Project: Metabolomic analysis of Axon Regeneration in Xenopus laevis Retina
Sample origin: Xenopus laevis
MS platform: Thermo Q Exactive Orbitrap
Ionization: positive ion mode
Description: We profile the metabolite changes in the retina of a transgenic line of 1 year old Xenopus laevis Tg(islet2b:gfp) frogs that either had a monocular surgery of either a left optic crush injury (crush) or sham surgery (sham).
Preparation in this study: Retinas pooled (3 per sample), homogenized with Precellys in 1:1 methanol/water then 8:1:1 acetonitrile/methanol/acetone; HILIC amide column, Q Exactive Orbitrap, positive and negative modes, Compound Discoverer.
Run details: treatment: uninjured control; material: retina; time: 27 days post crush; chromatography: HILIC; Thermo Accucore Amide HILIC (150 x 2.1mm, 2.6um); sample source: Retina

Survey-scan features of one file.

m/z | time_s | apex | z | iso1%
324.1505 | 7 | 1.4e6 | 1 | 19
113.1075 | 7 | 1.4e6 | 1 | 7
105.1106 | 7 | 1.1e6 | - | -
360.3615 | 7 | 9.7e5 | 1 | 29
300.3254 | 7 | 8.2e5 | 1 | 20
79.9903 | 7 | 8.1e5 | - | -
318.2915 | 7 | 8.1e5 | 1 | 21
263.0883 | 7 | 8.0e5 | 1 | 19
282.3150 | 7 | 7.1e5 | 1 | 22
233.2008 | 7 | 6.4e5 | 1 | 16
125.1073 | 7 | 5.6e5 | 1 | 8
87.1003 | 7 | 5.3e5 | - | -
217.1043 | 7 | 4.9e5 | - | -
337.1456 | 7 | 4.8e5 | 1 | 21
346.3096 | 7 | 4.6e5 | 1 | 21
240.1800 | 7 | 4.6e5 | 1 | 14
328.2322 | 7 | 4.4e5 | 1 | 16
305.1563 | 7 | 4.2e5 | 1 | 11
228.2682 | 7 | 4.1e5 | 1 | 16
273.1666 | 7 | 4.1e5 | 1 | 17
69.0454 | 7 | 3.7e5 | - | -
118.1227 | 7 | 3.6e5 | - | -
277.1135 | 7 | 3.6e5 | - | -
261.1303 | 7 | 3.3e5 | 1 | 15
118.0863 | 7 | 3.0e5 | - | -
132.1018 | 7 | 2.9e5 | - | -
81.0453 | 7 | 2.7e5 | - | -
144.9820 | 7 | 2.6e5 | - | -
318.2785 | 7 | 2.6e5 | 1 | 22
326.3773 | 7 | 2.6e5 | 1 | 25
95.0608 | 7 | 2.5e5 | - | -
123.0791 | 7 | 2.4e5 | - | -
472.3623 | 7 | 2.3e5 | 1 | 22
372.2583 | 7 | 2.2e5 | 1 | 23
296.2426 | 7 | 2.1e5 | 1 | 14
153.1384 | 7 | 2.1e5 | - | -
203.1751 | 7 | 2.0e5 | - | -
212.1488 | 7 | 2.0e5 | - | -
368.4242 | 7 | 2.0e5 | - | -
493.3125 | 7 | 1.8e5 | - | -
208.1176 | 7 | 1.8e5 | - | -
270.2786 | 7 | 1.8e5 | - | -
331.2082 | 7 | 1.8e5 | 1 | 16
336.2736 | 7 | 1.7e5 | - | -
116.1071 | 7 | 1.7e5 | - | -
597.3387 | 7 | 1.7e5 | 1 | 27
215.1250 | 7 | 1.6e5 | - | -
371.0914 | 7 | 1.6e5 | 1 | 27
242.2837 | 7 | 1.5e5 | - | -
312.2889 | 7 | 1.5e5 | - | -
365.1565 | 7 | 1.5e5 | - | -
506.3232 | 7 | 1.5e5 | 1 | 41
132.0031 | 7 | 1.5e5 | - | -
195.1224 | 7 | 1.5e5 | - | -
587.2735 | 7 | 1.4e5 | 1 | 23
348.3253 | 7 | 1.4e5 | 1 | 23
387.0862 | 7 | 1.4e5 | 1 | 19
314.3046 | 7 | 1.4e5 | - | -
285.3274 | 7 | 1.4e5 | - | -
338.2601 | 7 | 1.4e5 | - | -
313.3205 | 7 | 1.3e5 | - | -
631.2997 | 7 | 1.3e5 | - | -
516.3883 | 7 | 1.3e5 | 1 | 36
173.0782 | 7 | 1.3e5 | - | -
296.2940 | 7 | 1.2e5 | 1 | 25
268.2111 | 7 | 1.2e5 | - | -
251.1848 | 7 | 1.2e5 | - | -
675.3260 | 7 | 1.2e5 | 1 | 24
537.3385 | 7 | 1.2e5 | - | -
250.2008 | 7 | 1.2e5 | - | -
462.2970 | 7 | 1.2e5 | - | -
495.0894 | 7 | 1.2e5 | 1 | 43
146.9801 | 7 | 1.2e5 | - | -
553.3125 | 7 | 1.2e5 | 1 | 26
88.1125 | 15 | 6.4e5 | - | -
87.1002 | 15 | 1.7e5 | - | -
610.3708 | 21 | 1.6e6 | 1 | 35
116.1073 | 21 | 1.5e6 | - | -
118.0865 | 21 | 1.5e6 | - | -
69.0455 | 21 | 1.4e6 | - | -
349.1828 | 21 | 1.4e6 | 1 | 15
331.2087 | 21 | 1.4e6 | 1 | 15
566.3446 | 21 | 1.4e6 | - | -
620.4359 | 21 | 1.4e6 | 1 | 31
147.1208 | 21 | 1.3e6 | - | -
326.3778 | 21 | 1.3e6 | 1 | 24
488.3574 | 21 | 1.2e6 | - | -
90.9772 | 21 | 1.2e6 | - | -
365.1568 | 21 | 1.2e6 | 1 | 17
318.2789 | 21 | 1.2e6 | 1 | 21
81.0454 | 21 | 1.1e6 | - | -
654.3970 | 21 | 1.1e6 | 1 | 41
146.9803 | 21 | 1.1e6 | - | -
432.2797 | 21 | 1.1e6 | 1 | 24
119.1181 | 21 | 1.1e6 | - | -
196.2059 | 21 | 1.1e6 | 1 | 11
522.3185 | 21 | 1.1e6 | - | -
631.3003 | 21 | 1.1e6 | 1 | 34
130.1591 | 21 | 1.0e6 | - | -
553.3131 | 21 | 1.0e6 | 1 | 31
597.3392 | 21 | 1.0e6 | 1 | 35
100.1125 | 21 | 1.0e6 | - | -
270.2790 | 21 | 9.9e5 | 1 | 16
409.1830 | 21 | 9.7e5 | - | -
195.1227 | 21 | 9.5e5 | - | -
328.2326 | 21 | 9.4e5 | 1 | 14
312.2893 | 21 | 9.4e5 | - | -
493.3128 | 21 | 9.4e5 | 1 | 28
296.2945 | 21 | 9.3e5 | - | -
123.0793 | 21 | 9.1e5 | - | -
698.4230 | 21 | 9.0e5 | 1 | 39
321.1306 | 21 | 8.9e5 | 1 | 19
587.2741 | 21 | 8.8e5 | 1 | 38
203.1753 | 21 | 8.7e5 | - | -
141.1386 | 21 | 8.7e5 | - | -
664.4618 | 21 | 8.4e5 | 1 | 37
160.1332 | 21 | 8.4e5 | - | -
641.3657 | 21 | 8.3e5 | 1 | 38
313.1982 | 21 | 8.2e5 | - | -
371.0918 | 21 | 8.1e5 | 1 | 26
242.2840 | 21 | 8.1e5 | 1 | 13
114.1280 | 21 | 8.0e5 | - | -
444.3313 | 21 | 7.9e5 | 1 | 19
215.1252 | 21 | 7.8e5 | - | -
277.1048 | 21 | 7.7e5 | - | -
182.1903 | 21 | 7.7e5 | - | -
393.2089 | 21 | 7.5e5 | 1 | 17
675.3266 | 21 | 7.5e5 | 1 | 36
155.1444 | 21 | 7.5e5 | - | -
527.2740 | 21 | 7.5e5 | 1 | 26
111.0920 | 21 | 7.3e5 | - | -
240.1803 | 21 | 7.0e5 | 1 | 21
89.1160 | 21 | 6.8e5 | - | -
301.0750 | 21 | 6.8e5 | - | -
476.3058 | 21 | 6.7e5 | 1 | 22
368.4246 | 21 | 6.7e5 | 1 | 27
251.1850 | 21 | 6.7e5 | - | -
483.2477 | 21 | 6.6e5 | 1 | 29
478.2924 | 21 | 6.6e5 | - | -
453.2091 | 21 | 6.5e5 | - | -
233.0785 | 21 | 6.5e5 | - | -
239.1487 | 21 | 6.3e5 | - | -
509.2872 | 21 | 6.3e5 | - | -
543.2481 | 21 | 6.3e5 | 1 | 27
685.3916 | 21 | 6.3e5 | - | -
348.3257 | 21 | 6.1e5 | - | -
449.2868 | 21 | 5.9e5 | 1 | 31
254.2840 | 21 | 5.9e5 | - | -
127.1231 | 21 | 5.9e5 | - | -
719.3527 | 21 | 5.8e5 | 1 | 43
537.3390 | 21 | 5.8e5 | 1 | 26
342.3363 | 21 | 5.7e5 | - | -
372.2586 | 21 | 5.7e5 | - | -
314.3049 | 21 | 5.6e5 | - | -
472.3628 | 21 | 5.5e5 | 1 | 27
158.1539 | 21 | 5.5e5 | - | -
212.1491 | 21 | 5.4e5 | - | -
129.1387 | 21 | 5.4e5 | - | -
91.0546 | 21 | 5.3e5 | - | -
708.4883 | 21 | 5.3e5 | 1 | 47
165.1386 | 21 | 5.2e5 | - | -
94.0657 | 21 | 5.0e5 | - | -
366.2918 | 21 | 5.0e5 | 1 | 27
270.3152 | 21 | 5.0e5 | - | -
330.3151 | 21 | 4.9e5 | - | -
581.3651 | 21 | 4.9e5 | 1 | 28
742.4496 | 21 | 4.8e5 | 1 | 43
302.2839 | 21 | 4.7e5 | - | -
568.3413 | 21 | 4.6e5 | 1 | 37
571.3002 | 21 | 4.6e5 | 1 | 40
186.1851 | 21 | 4.5e5 | - | -
338.2605 | 21 | 4.5e5 | - | -
101.1078 | 21 | 4.4e5 | - | -
437.2351 | 21 | 4.3e5 | - | -
729.4176 | 21 | 4.3e5 | - | -
188.1644 | 21 | 4.3e5 | - | -
108.0811 | 21 | 4.2e5 | - | -
172.1695 | 21 | 4.2e5 | - | -
172.9797 | 21 | 4.1e5 | - | -
387.0867 | 21 | 4.1e5 | - | -
116.1436 | 21 | 4.1e5 | - | -
173.0784 | 21 | 4.1e5 | - | -
258.2789 | 21 | 4.0e5 | - | -
313.3208 | 21 | 4.0e5 | - | -
104.1088 | 21 | 3.9e5 | - | -
497.2353 | 21 | 3.9e5 | - | -
405.2607 | 21 | 3.9e5 | - | -
117.1025 | 21 | 3.8e5 | - | -
144.1383 | 21 | 3.8e5 | - | -
524.3154 | 21 | 3.7e5 | - | -
495.0899 | 21 | 3.7e5 | 1 | 29
174.1489 | 21 | 3.7e5 | - | -
272.2944 | 21 | 3.7e5 | - | -
97.0765 | 21 | 3.6e5 | - | -
625.3915 | 21 | 3.6e5 | 1 | 34
615.3265 | 21 | 3.6e5 | 1 | 45
405.0529 | 21 | 3.5e5 | - | -
121.9746 | 21 | 3.5e5 | - | -
428.3365 | 21 | 3.5e5 | - | -
255.1566 | 21 | 3.5e5 | - | -
291.2159 | 21 | 3.5e5 | - | -
228.2321 | 21 | 3.4e5 | - | -
155.1542 | 21 | 3.4e5 | - | -
465.2610 | 21 | 3.4e5 | - | -
763.3790 | 21 | 3.4e5 | - | -
336.2739 | 21 | 3.3e5 | - | -
193.1812 | 21 | 3.3e5 | - | -
374.3413 | 21 | 3.3e5 | - | -
122.0966 | 21 | 3.3e5 | - | -
120.0810 | 21 | 3.2e5 | - | -
106.0655 | 21 | 3.1e5 | - | -
479.0952 | 21 | 3.1e5 | 1 | 34
277.0777 | 21 | 3.1e5 | - | -
200.2008 | 21 | 3.1e5 | - | -
439.2214 | 21 | 3.1e5 | - | -
499.2216 | 21 | 3.1e5 | - | -
183.1492 | 21 | 3.1e5 | - | -
312.3622 | 21 | 3.1e5 | - | -
786.4751 | 21 | 3.1e5 | 1 | 41
90.0918 | 21 | 3.1e5 | - | -
462.2973 | 21 | 3.1e5 | - | -
434.2661 | 21 | 3.0e5 | - | -
150.1277 | 21 | 3.0e5 | - | -
71.0737 | 21 | 2.9e5 | - | -
752.5146 | 21 | 2.9e5 | 1 | 43
104.1051 | 21 | 2.9e5 | - | -
481.2613 | 21 | 2.8e5 | - | -
208.1178 | 21 | 2.7e5 | - | -
389.2503 | 21 | 2.7e5 | - | -
416.2846 | 21 | 2.7e5 | 1 | 13
296.2429 | 21 | 2.7e5 | - | -
659.3523 | 21 | 2.7e5 | - | -
425.2866 | 21 | 2.7e5 | - | -
85.0767 | 21 | 2.7e5 | - | -
242.2476 | 21 | 2.7e5 | - | -
350.1664 | 21 | 2.7e5 | - | -
81.9884 | 21 | 2.6e5 | - | -
280.2998 | 21 | 2.6e5 | - | -
169.1699 | 21 | 2.6e5 | - | -
541.2614 | 21 | 2.6e5 | - | -
240.9670 | 21 | 2.5e5 | - | -
71.0821 | 21 | 2.5e5 | - | -
158.9640 | 21 | 2.5e5 | - | -
511.0850 | 21 | 2.5e5 | - | -
669.4177 | 21 | 2.4e5 | - | -
146.0187 | 21 | 2.3e5 | - | -
104.1046 | 21 | 2.3e5 | - | -
141.1022 | 21 | 2.3e5 | - | -
130.1227 | 21 | 2.2e5 | - | -
773.4442 | 21 | 2.2e5 | - | -
285.2900 | 21 | 2.2e5 | - | -
303.1414 | 21 | 2.2e5 | - | -
703.3785 | 21 | 2.1e5 | - | -
214.2164 | 21 | 2.1e5 | - | -
202.1801 | 21 | 2.1e5 | - | -
276.2687 | 21 | 2.1e5 | - | -
388.3933 | 21 | 2.1e5 | - | -
155.1178 | 21 | 2.1e5 | - | -
507.3276 | 21 | 2.1e5 | - | -
289.1409 | 21 | 2.1e5 | - | -
88.0763 | 21 | 2.1e5 | - | -
183.1622 | 21 | 2.0e5 | - | -
226.9513 | 21 | 2.0e5 | - | -
222.1699 | 21 | 1.9e5 | - | -
82.0532 | 21 | 1.9e5 | - | -
134.0963 | 21 | 1.8e5 | - | -
480.2894 | 21 | 1.8e5 | - | -
400.3051 | 21 | 1.8e5 | - | -
391.1930 | 21 | 1.8e5 | - | -
340.3933 | 21 | 1.8e5 | - | -
807.4048 | 21 | 1.8e5 | - | -
174.1851 | 21 | 1.7e5 | - | -
329.1931 | 21 | 1.7e5 | - | -
557.1787 | 21 | 1.7e5 | - | -
240.2685 | 21 | 1.7e5 | - | -
525.2874 | 21 | 1.7e5 | - | -
283.1748 | 21 | 1.7e5 | - | -
148.0967 | 21 | 1.7e5 | - | -
156.0420 | 21 | 1.6e5 | - | -
347.1672 | 21 | 1.6e5 | - | -
106.0866 | 21 | 1.6e5 | - | -
830.5015 | 21 | 1.6e5 | - | -
230.2477 | 21 | 1.5e5 | - | -
796.5410 | 21 | 1.5e5 | - | -
299.3057 | 21 | 1.5e5 | - | -
200.2372 | 21 | 1.5e5 | - | -
122.0733 | 21 | 1.5e5 | - | -
250.2011 | 21 | 1.4e5 | - | -
608.3841 | 21 | 1.4e5 | - | -
713.4441 | 21 | 1.4e5 | - | -
254.9828 | 21 | 1.4e5 | - | -
286.3100 | 21 | 1.4e5 | - | -
271.2744 | 21 | 1.3e5 | - | -
340.3569 | 21 | 1.3e5 | - | -
181.1334 | 21 | 1.3e5 | - | -
508.3201 | 21 | 1.3e5 | - | -
280.1907 | 21 | 1.3e5 | - | -
550.6278 | 21 | 1.3e5 | - | -
373.2194 | 21 | 1.3e5 | - | -
354.2846 | 21 | 1.2e5 | - | -
129.1023 | 21 | 1.2e5 | - | -
271.1515 | 21 | 1.2e5 | - | -
334.2870 | 21 | 1.2e5 | - | -
206.1023 | 21 | 1.2e5 | - | -
181.1697 | 21 | 1.1e5 | - | -
75.0941 | 21 | 1.1e5 | - | -
79.9901 | 23 | 5.5e5 | - | -
89.1160 | 26 | 1.3e6 | - | -
100.1125 | 26 | 1.2e6 | - | -
123.0793 | 26 | 1.2e6 | - | -
277.1138 | 26 | 1.1e6 | 1 | 20
116.1072 | 26 | 1.0e6 | - | -
111.0920 | 26 | 9.6e5 | - | -
168.1575 | 26 | 9.6e5 | - | -
597.3393 | 26 | 8.7e5 | 1 | 34
105.1044 | 26 | 7.6e5 | - | -
94.0656 | 26 | 7.5e5 | - | -
493.3129 | 26 | 7.4e5 | 1 | 31
147.1208 | 26 | 7.2e5 | - | -
90.9772 | 26 | 7.1e5 | - | -
587.2742 | 26 | 7.0e5 | 1 | 30
631.3003 | 26 | 6.8e5 | 1 | 32
365.1569 | 26 | 6.8e5 | - | -
101.1078 | 26 | 5.9e5 | - | -
97.0765 | 26 | 5.7e5 | - | -
641.3655 | 26 | 5.7e5 | 1 | 40
537.3392 | 26 | 5.7e5 | - | -
675.3266 | 26 | 5.6e5 | - | -
114.1280 | 26 | 5.4e5 | - | -
242.2840 | 26 | 5.4e5 | - | -
527.2741 | 26 | 5.2e5 | - | -
119.1181 | 26 | 5.2e5 | - | -
685.3916 | 26 | 5.1e5 | - | -
453.2091 | 26 | 4.8e5 | - | -
509.2871 | 26 | 4.6e5 | - | -
160.1331 | 26 | 4.6e5 | - | -
449.2867 | 26 | 4.5e5 | - | -
483.2478 | 26 | 4.5e5 | 1 | 21
108.0811 | 26 | 4.5e5 | - | -
239.1486 | 26 | 4.5e5 | - | -
277.1047 | 26 | 4.5e5 | - | -
141.1385 | 26 | 4.3e5 | - | -
581.3655 | 26 | 4.0e5 | - | -
155.1444 | 26 | 4.0e5 | - | -
129.1387 | 26 | 3.7e5 | - | -
91.0546 | 26 | 3.7e5 | - | -
127.1231 | 26 | 3.6e5 | - | -
90.0919 | 26 | 3.6e5 | - | -
571.3003 | 26 | 3.5e5 | 1 | 33
108.0578 | 26 | 3.4e5 | - | -
106.0654 | 26 | 3.3e5 | - | -
330.3150 | 26 | 3.3e5 | - | -
615.3263 | 26 | 3.3e5 | - | -
85.0767 | 26 | 3.1e5 | - | -
116.1436 | 26 | 3.1e5 | - | -
405.2606 | 26 | 2.8e5 | - | -
172.9797 | 26 | 2.8e5 | - | -
254.2839 | 26 | 2.8e5 | - | -
481.2611 | 26 | 2.7e5 | - | -
99.0922 | 26 | 2.7e5 | - | -
144.1383 | 26 | 2.6e5 | - | -
763.3790 | 26 | 2.6e5 | - | -
729.4178 | 26 | 2.5e5 | - | -
301.0748 | 26 | 2.2e5 | - | -
625.3915 | 26 | 2.2e5 | - | -
280.2997 | 26 | 2.1e5 | - | -
309.2267 | 26 | 2.1e5 | - | -
291.2160 | 26 | 2.1e5 | - | -
186.1851 | 26 | 2.0e5 | - | -
122.0966 | 26 | 1.9e5 | - | -
529.2712 | 26 | 1.9e5 | - | -
117.1024 | 26 | 1.8e5 | - | -
272.2944 | 26 | 1.8e5 | - | -
713.4439 | 26 | 1.7e5 | - | -
106.0866 | 26 | 1.6e5 | - | -
169.1698 | 26 | 1.5e5 | - | -
807.4050 | 26 | 1.5e5 | - | -
283.1749 | 26 | 1.4e5 | - | -
114.0665 | 26 | 1.3e5 | - | -
604.4411 | 26 | 1.3e5 | - | -
303.1412 | 26 | 1.2e5 | - | -
261.1306 | 27 | 1.6e6 | - | -
344.2274 | 27 | 1.6e6 | 1 | 16
273.1669 | 27 | 1.5e6 | 1 | 13
300.2013 | 27 | 1.4e6 | 1 | 11
532.3836 | 27 | 1.3e6 | 1 | 31
388.2535 | 27 | 1.3e6 | 1 | 18
620.4361 | 27 | 1.2e6 | 1 | 30
610.3709 | 27 | 1.2e6 | 1 | 29
228.2684 | 27 | 1.1e6 | 1 | 17
346.3100 | 27 | 1.1e6 | 1 | 21
144.9821 | 27 | 1.1e6 | - | -
488.3574 | 27 | 1.0e6 | 1 | 32
349.1828 | 27 | 1.0e6 | 1 | 15
337.1459 | 27 | 9.9e5 | 1 | 22
196.2059 | 27 | 9.6e5 | 1 | 10
522.3186 | 27 | 9.3e5 | 1 | 25
654.3970 | 27 | 8.9e5 | 1 | 35
240.1802 | 27 | 8.6e5 | - | -
331.2086 | 27 | 8.4e5 | 1 | 16
